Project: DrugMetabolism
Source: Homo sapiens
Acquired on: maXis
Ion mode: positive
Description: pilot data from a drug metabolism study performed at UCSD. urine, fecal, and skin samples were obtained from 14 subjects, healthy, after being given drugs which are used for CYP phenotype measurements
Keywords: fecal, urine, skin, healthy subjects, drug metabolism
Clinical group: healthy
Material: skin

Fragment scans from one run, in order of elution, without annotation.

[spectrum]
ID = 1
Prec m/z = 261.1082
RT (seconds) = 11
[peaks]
84.953=74
160.967=49
219.071=65
228.874=60
229.939=65
239.069=49
243.024=71
257.903=87
261.109=1000

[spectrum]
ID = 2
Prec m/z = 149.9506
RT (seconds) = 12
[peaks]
105.959=983
107.956=73
110.005=356
123.971=52
128.016=1000
146.027=575
149.951=115

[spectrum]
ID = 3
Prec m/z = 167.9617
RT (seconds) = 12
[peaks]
84.956=1000
102.968=93
105.959=411
107.960=93
125.983=317
127.022=84
128.014=62
143.996=286
145.033=148
146.028=83
149.950=389
162.006=161
163.046=108
167.961=476

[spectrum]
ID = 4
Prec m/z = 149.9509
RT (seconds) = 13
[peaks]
105.959=593
110.005=532
123.969=57
128.017=1000
146.027=472
149.951=96

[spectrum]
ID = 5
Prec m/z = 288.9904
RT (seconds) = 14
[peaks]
85.023=51
127.035=40
182.031=42
182.963=50
191.038=186
194.958=49
200.044=1000
201.049=59
206.964=52
209.048=96
287.077=41

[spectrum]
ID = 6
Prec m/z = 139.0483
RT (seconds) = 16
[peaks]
109.027=54
110.055=50
121.035=309
122.019=38
127.018=81
139.050=1000

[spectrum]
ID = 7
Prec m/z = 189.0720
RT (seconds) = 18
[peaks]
84.074=81
101.056=81
105.961=71
112.071=65
128.990=71
130.084=62
144.030=93
144.095=90
147.969=99
149.952=111
155.026=74
157.095=56
162.031=90
167.957=99
175.948=50
189.073=1000

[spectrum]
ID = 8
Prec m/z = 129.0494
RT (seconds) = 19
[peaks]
84.039=778
104.025=42
110.010=52
129.049=1000

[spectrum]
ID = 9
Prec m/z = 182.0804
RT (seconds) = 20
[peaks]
87.036=61
97.966=74
109.100=63
117.037=70
119.046=133
122.056=338
123.042=194
124.036=118
130.960=50
134.999=48
136.072=1000
141.957=144
147.041=214
154.051=76
158.012=54
159.970=87
160.964=63
164.067=429
164.147=48
165.054=926
166.055=159
182.083=874

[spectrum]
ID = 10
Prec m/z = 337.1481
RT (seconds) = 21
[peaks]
126.052=36
127.035=38
133.049=34
157.004=48
174.970=41
181.086=36
189.958=36
200.027=46
201.979=54
203.992=43
206.094=39
209.059=38
230.095=38
233.026=48
248.021=38
250.068=39
264.068=52
280.218=56
286.081=38
312.992=52
335.144=39
337.146=1000

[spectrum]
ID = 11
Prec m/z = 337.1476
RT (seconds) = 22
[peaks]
99.039=39
126.051=31
145.019=34
145.045=30
154.041=32
159.073=46
160.986=31
177.011=43
184.055=44
190.999=40
191.046=32
204.074=30
205.052=50
235.982=34
239.051=35
253.040=59
261.041=41
291.080=36
319.037=32
335.034=43
335.094=30
337.147=1000

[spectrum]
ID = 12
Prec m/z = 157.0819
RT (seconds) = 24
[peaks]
87.040=53
97.026=64
105.028=46
110.968=74
116.976=51
124.998=109
125.016=64
128.941=51
129.051=46
140.032=53
141.014=74
144.003=76
146.945=46
146.953=69
157.082=1000

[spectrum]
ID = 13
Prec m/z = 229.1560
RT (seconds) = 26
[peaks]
105.028=57
142.083=103
149.057=326
152.033=67
155.966=38
163.922=39
168.958=51
172.097=44
179.977=46
181.954=38
184.061=102
185.043=36
188.985=39
192.941=39
204.966=85
207.023=44
209.060=44
211.056=100
211.090=38
212.021=34
223.024=34
229.155=1000

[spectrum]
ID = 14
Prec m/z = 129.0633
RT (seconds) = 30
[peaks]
83.043=62
84.046=102
97.004=82
101.065=79
108.957=76
127.031=207
129.063=1000

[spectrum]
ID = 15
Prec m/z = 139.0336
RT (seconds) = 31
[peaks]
84.011=77
97.987=70
98.971=58
103.993=70
111.959=51
114.970=43
127.007=89
139.035=1000

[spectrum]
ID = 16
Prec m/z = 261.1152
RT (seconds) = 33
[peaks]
113.060=69
133.032=78
151.035=87
154.069=64
163.986=58
170.057=46
171.988=90
194.032=64
201.070=84
217.015=49
219.013=165
223.090=58
227.084=64
230.081=133
231.092=113
233.969=72
237.063=90
244.056=95
244.145=69
255.881=75
261.112=1000

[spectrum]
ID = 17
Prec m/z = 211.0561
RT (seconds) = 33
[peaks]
87.040=124
99.039=104
105.033=221
110.027=80
111.984=137
115.068=77
126.051=314
129.088=70
147.045=110
149.057=1000
150.059=164
158.978=100
159.972=114
161.029=134
164.018=97
165.161=74
168.025=74
173.013=74
178.990=80
191.083=80
209.056=97
211.058=344

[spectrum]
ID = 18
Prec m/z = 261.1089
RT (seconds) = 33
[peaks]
95.084=86
125.019=93
139.070=86
152.988=76
153.088=70
191.052=86
192.050=70
198.112=53
200.011=66
201.032=60
217.004=93
233.045=123
233.067=86
239.946=86
242.096=76
247.052=60
250.013=73
250.034=93
251.005=100
261.112=1000

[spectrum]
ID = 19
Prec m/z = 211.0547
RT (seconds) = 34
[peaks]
87.038=69
88.962=82
97.060=47
105.029=223
107.078=66
126.056=165
149.059=1000
150.058=110
169.054=63
178.999=66
179.085=88
185.031=63
191.006=80
194.046=52
199.995=66

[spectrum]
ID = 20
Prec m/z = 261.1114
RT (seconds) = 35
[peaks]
99.044=115
105.029=100
167.060=71
187.074=79
194.032=53
202.090=85
204.006=76
218.083=109
236.892=53
237.029=56
244.067=76
247.096=47
261.111=1000

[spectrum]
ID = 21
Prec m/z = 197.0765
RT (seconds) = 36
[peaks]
81.067=80
110.052=50
124.025=74
133.024=80
136.933=50
140.951=128
153.051=65
154.961=59
156.960=119
172.971=113
173.963=53
174.969=62
178.998=56
190.986=83
197.075=1000

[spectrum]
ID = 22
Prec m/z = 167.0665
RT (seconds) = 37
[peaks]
84.952=55
97.986=64
116.922=76
120.079=1000
121.082=106
125.981=130
140.110=79
144.958=79
146.038=82
163.027=64
167.068=185

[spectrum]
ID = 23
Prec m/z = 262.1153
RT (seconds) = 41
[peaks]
84.955=684
91.028=632
163.023=474
165.051=579
176.070=553
177.041=737
178.087=579
203.125=1000
207.046=1000
216.036=474
217.108=474
218.923=816
232.989=421
237.916=421
248.009=632

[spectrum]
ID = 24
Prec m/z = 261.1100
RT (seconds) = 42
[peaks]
125.093=66
143.048=51
143.101=148
168.969=54
199.068=115
200.051=57
209.003=85
214.062=63
222.071=103
231.942=94
244.007=66
261.112=1000

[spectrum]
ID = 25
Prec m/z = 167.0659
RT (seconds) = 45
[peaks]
84.956=188
95.045=55
97.025=58
107.081=65
120.942=50
125.963=58
125.982=118
139.056=45
141.053=48
143.990=40
145.050=68
149.053=50
163.954=58
167.069=1000

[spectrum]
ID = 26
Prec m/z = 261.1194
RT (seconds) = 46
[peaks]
119.079=774
134.968=903
173.015=710
190.107=677
197.080=516
227.165=645
237.942=1000

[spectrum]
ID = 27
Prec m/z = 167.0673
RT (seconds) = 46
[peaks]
84.956=171
98.008=49
102.966=40
105.034=112
125.058=32
125.983=141
133.045=49
134.040=42
142.999=29
143.996=143
145.032=45
149.059=39
150.016=35
155.861=29
163.028=111
167.066=1000

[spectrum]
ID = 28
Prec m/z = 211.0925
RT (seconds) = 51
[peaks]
105.030=340
124.044=73
125.984=57
130.966=81
139.007=84
149.059=1000
150.062=162
184.967=65
199.118=43
211.095=224

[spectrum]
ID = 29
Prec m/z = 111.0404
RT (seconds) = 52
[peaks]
83.045=120
98.000=85
99.006=57
106.011=72
111.041=1000

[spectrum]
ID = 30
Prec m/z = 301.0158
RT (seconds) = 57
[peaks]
135.954=44
147.040=46
185.064=59
185.087=42
186.088=213
187.089=42
203.056=42
204.036=145
213.032=46
221.058=1000
222.059=214
223.057=169
270.971=54
277.869=44
